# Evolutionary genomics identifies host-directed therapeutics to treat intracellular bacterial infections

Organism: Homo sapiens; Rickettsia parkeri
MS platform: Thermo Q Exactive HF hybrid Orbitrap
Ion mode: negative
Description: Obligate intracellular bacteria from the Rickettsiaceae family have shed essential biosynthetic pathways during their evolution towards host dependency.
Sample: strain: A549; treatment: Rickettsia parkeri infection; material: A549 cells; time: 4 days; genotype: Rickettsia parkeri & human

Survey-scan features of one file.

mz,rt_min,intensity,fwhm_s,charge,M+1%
158.0313,3.46,1.2e5,5,-,-
195.0488,3.46,1.2e5,3,-,-
316.1208,3.46,6.2e5,7,1,18
159.0276,3.46,2.0e5,4,-,-
315.1247,3.46,1.9e5,7,-,-
308.1352,3.46,1.8e5,7,-,-
236.0086,3.46,9.6e4,5,-,-
173.0455,3.47,3.8e5,8,-,-
231.0494,3.47,1.3e5,4,-,-
236.0928,3.47,9.6e4,9,-,-
127.0011,3.48,2.1e5,23,-,-
274.0596,3.48,1.3e5,8,-,-
218.9885,3.48,1.0e5,7,-,-
187.0309,3.48,9.7e4,3,-,-
237.0051,3.49,2.3e5,10,-,-
247.0008,3.50,1.2e5,12,-,-
148.9800,3.51,2.2e5,19,-,-
288.9859,3.51,1.7e5,5,-,-
143.0712,3.51,1.2e5,10,-,-
135.0270,3.52,7.2e5,16,-,-
87.0088,3.52,6.4e5,18,-,-
231.9675,3.52,2.8e5,13,-,-
232.0480,3.52,2.5e5,13,-,-
303.0700,3.52,1.3e5,10,-,-
268.9522,3.52,1.2e5,15,-,-
157.0117,3.53,6.6e5,21,-,-
232.9754,3.53,5.5e5,17,-,-
233.0447,3.53,3.7e5,11,-,-
239.0036,3.53,3.6e5,14,-,-
227.0673,3.53,2.5e5,6,-,-
185.0122,3.53,2.1e5,14,-,-
205.0524,3.53,2.0e5,9,-,-
134.0306,3.53,1.9e5,12,-,-
235.0450,3.53,1.6e5,13,-,-
72.9931,3.53,1.6e5,18,-,-
157.8629,3.53,1.1e5,4,-,-
333.0182,3.53,1.0e5,5,-,-
213.8892,3.53,8.3e5,22,-,-
176.9979,3.53,3.5e5,54,-,-
278.9809,3.53,3.4e5,13,-,-
125.0010,3.53,2.9e5,15,-,-
244.9681,3.53,2.8e5,10,-,-
192.9981,3.53,2.5e5,14,-,-
93.0458,3.53,2.1e5,7,-,-
220.1012,3.53,1.9e5,22,-,-
93.0079,3.53,1.6e5,123,-,-
275.0560,3.53,1.6e5,12,-,-
230.0524,3.53,1.5e5,9,-,-
168.0665,3.53,1.3e5,15,-,-
391.0013,3.53,1.2e5,5,-,-
405.0168,3.53,1.1e5,10,-,-
160.0299,3.54,6.0e5,7,-,-
215.8862,3.54,5.5e5,22,-,-
178.9203,3.54,4.4e5,20,-,-
88.7880,3.54,2.5e5,5,-,-
89.2616,3.54,2.4e5,4,-,-
133.0505,3.54,2.1e5,11,-,-
244.9852,3.54,1.4e5,7,-,-
113.0074,3.54,1.3e5,12,-,-
88.0041,3.54,1.2e5,13,-,-
198.0601,3.54,1.2e5,5,-,-
193.0869,3.54,1.1e5,19,-,-
188.9492,3.55,7.9e5,20,-,-
217.0120,3.55,3.0e5,13,-,-
71.0138,3.55,1.7e5,12,-,-
236.0087,3.56,9.3e4,11,-,-
323.0067,3.57,2.0e5,12,-,-
334.8650,3.57,1.0e5,6,-,-
174.0018,3.57,1.5e5,16,-,-
248.9218,3.57,9.5e4,6,-,-
231.0502,3.57,9.3e4,3,-,-
229.9523,3.58,2.7e5,19,-,-
144.9594,3.58,2.0e5,10,-,-
135.0299,3.58,2.0e5,6,-,-
355.0201,3.58,1.6e5,11,-,-
249.8661,3.58,1.3e5,21,-,-
305.0232,3.58,1.1e5,9,-,-
183.0662,3.58,1.0e5,15,-,-
185.9987,3.58,1.0e5,4,-,-
179.0344,3.59,2.5e5,23,-,-
264.9916,3.59,1.2e5,11,-,-
182.9884,3.59,1.0e5,7,-,-
367.0032,3.59,9.2e4,3,-,-
214.8971,3.60,1.4e5,10,-,-
251.8630,3.61,1.7e5,13,-,-
308.9980,3.62,1.9e5,38,-,-
99.9258,3.62,4.3e5,24,-,-
291.0075,3.62,2.3e5,35,-,-
153.0668,3.62,1.9e5,22,-,-
241.9735,3.62,1.5e5,5,-,-
283.0298,3.62,1.2e5,10,-,-
279.0681,3.62,1.2e5,12,-,-
227.0593,3.62,1.2e5,10,-,-
172.9857,3.62,9.1e4,3,-,-
205.0335,3.63,9.9e4,10,-,-
250.9951,3.64,9.2e4,7,-,-
186.9971,3.65,1.4e5,4,-,-
103.0400,3.65,1.0e5,12,-,-
162.9569,3.65,9.6e4,9,-,-
144.0301,3.66,1.1e5,10,-,-
238.0071,3.66,1.0e5,15,-,-
89.0274,3.70,1.2e6,8,-,-
90.9881,3.70,2.5e5,8,-,-
221.9029,3.70,1.8e5,18,-,-
357.0617,3.70,1.1e5,18,-,-
217.8833,3.70,1.1e5,5,-,-
187.0909,3.70,9.2e4,6,-,-
146.9829,3.71,5.3e5,20,-,-
92.9279,3.71,2.8e5,15,-,-
125.8730,3.71,2.0e5,20,-,-
341.0043,3.71,1.6e5,25,-,-
127.8702,3.71,1.3e5,24,-,-
321.0761,3.73,2.0e5,9,-,-
142.0508,3.74,1.6e5,14,-,-
289.0031,3.75,1.7e5,9,-,-
199.0724,3.75,1.2e5,11,-,-
101.9337,3.76,9.3e4,43,-,-
185.0567,3.76,7.0e5,10,1,12
73.0295,3.79,8.9e5,2,-,-
134.8946,3.79,1.0e5,19,-,-
229.0332,3.80,3.9e5,5,-,-
260.9703,3.80,2.9e5,16,-,-
269.0180,3.80,2.3e5,12,-,-
267.0212,3.81,7.8e5,13,-,-
117.0128,3.81,5.9e5,9,-,-
187.8609,3.81,5.5e5,41,-,-
193.8155,3.81,2.5e5,26,-,-
166.8332,3.81,1.0e5,31,-,-
316.0221,3.81,1.0e5,17,-,-
89.0402,3.82,1.2e6,10,-,-
391.0015,3.82,1.2e5,7,-,-
117.0141,3.83,1.1e6,3,-,-
144.9917,3.83,6.4e5,130,-,-
194.9886,3.83,3.2e5,25,-,-
294.0403,3.83,3.1e5,12,-,-
259.0011,3.83,2.9e5,26,-,-
314.9871,3.83,1.3e5,5,-,-
200.9980,3.83,1.2e5,11,-,-
368.9988,3.83,1.1e5,11,-,-
337.0296,3.83,1.0e5,4,-,-
333.0180,3.83,1.0e5,12,-,-
393.8828,3.83,9.6e4,4,-,-
241.8842,3.84,5.0e5,11,-,-
185.0067,3.84,2.8e5,15,-,-
258.0312,3.84,2.6e5,7,-,-
276.9917,3.84,1.7e5,23,-,-
273.0167,3.84,1.6e5,28,-,-
373.0104,3.84,1.5e5,7,-,-
218.9885,3.84,1.3e5,20,-,-
349.0712,3.85,3.5e5,7,-,-
371.0530,3.85,1.5e5,10,-,-
387.0265,3.85,1.2e5,15,-,-
153.8685,3.85,1.0e5,8,-,-
201.9969,3.85,3.9e5,14,-,-
235.0459,3.85,2.9e5,7,-,-
275.8653,3.85,1.8e5,9,-,-
283.8520,3.85,1.2e5,9,-,-
116.9943,3.86,1.1e6,5,1,14
288.9653,3.86,5.7e5,10,1,17
117.0110,3.86,3.9e5,8,-,-
231.0123,3.86,2.6e5,10,-,-
241.0105,3.86,2.3e5,48,-,-
100.0121,3.86,1.1e5,8,-,-
339.0083,3.86,1.1e5,8,-,-
174.0771,3.86,9.9e4,6,-,-
244.8890,3.87,1.4e5,12,-,-
280.8606,3.87,1.1e5,7,-,-
113.0074,3.87,9.6e4,15,-,-
273.0020,3.87,4.5e5,11,-,-
287.9574,3.87,1.7e5,5,-,-
299.8660,3.87,1.1e5,16,-,-
209.0041,3.88,2.2e5,72,-,-
235.9187,3.88,1.1e5,8,-,-
216.9443,3.89,8.7e5,10,-,-
281.8549,3.89,8.3e5,10,1,6
89.0395,3.89,7.5e5,3,-,-
130.9925,3.89,3.5e5,22,-,-
257.9473,3.89,3.1e5,12,-,-
226.9948,3.89,3.0e5,47,-,-
177.0419,3.89,1.1e5,10,-,-
279.0090,3.89,1.0e5,8,-,-
161.8423,3.89,1.0e5,5,-,-
351.0087,3.89,1.0e5,14,-,-
146.9873,3.89,9.7e4,19,-,-
319.0021,3.89,9.3e4,16,-,-
208.9121,3.89,2.3e5,14,-,-
323.0137,3.89,1.9e5,15,-,-
128.9969,3.89,1.5e5,11,-,-
271.9629,3.89,1.4e5,6,-,-
118.0001,3.89,1.0e5,3,-,-
198.8083,3.91,1.3e5,22,-,-
117.3770,3.91,1.2e5,9,-,-
116.6631,3.91,1.1e5,8,-,-
176.0386,3.91,1.2e6,18,-,-
206.9152,3.91,6.6e5,15,-,-
174.9779,3.91,6.0e5,17,-,-
243.8811,3.91,3.0e5,10,-,-
162.9823,3.91,2.3e5,21,-,-
242.8920,3.91,2.0e5,12,-,-
307.0019,3.91,1.1e5,16,-,-
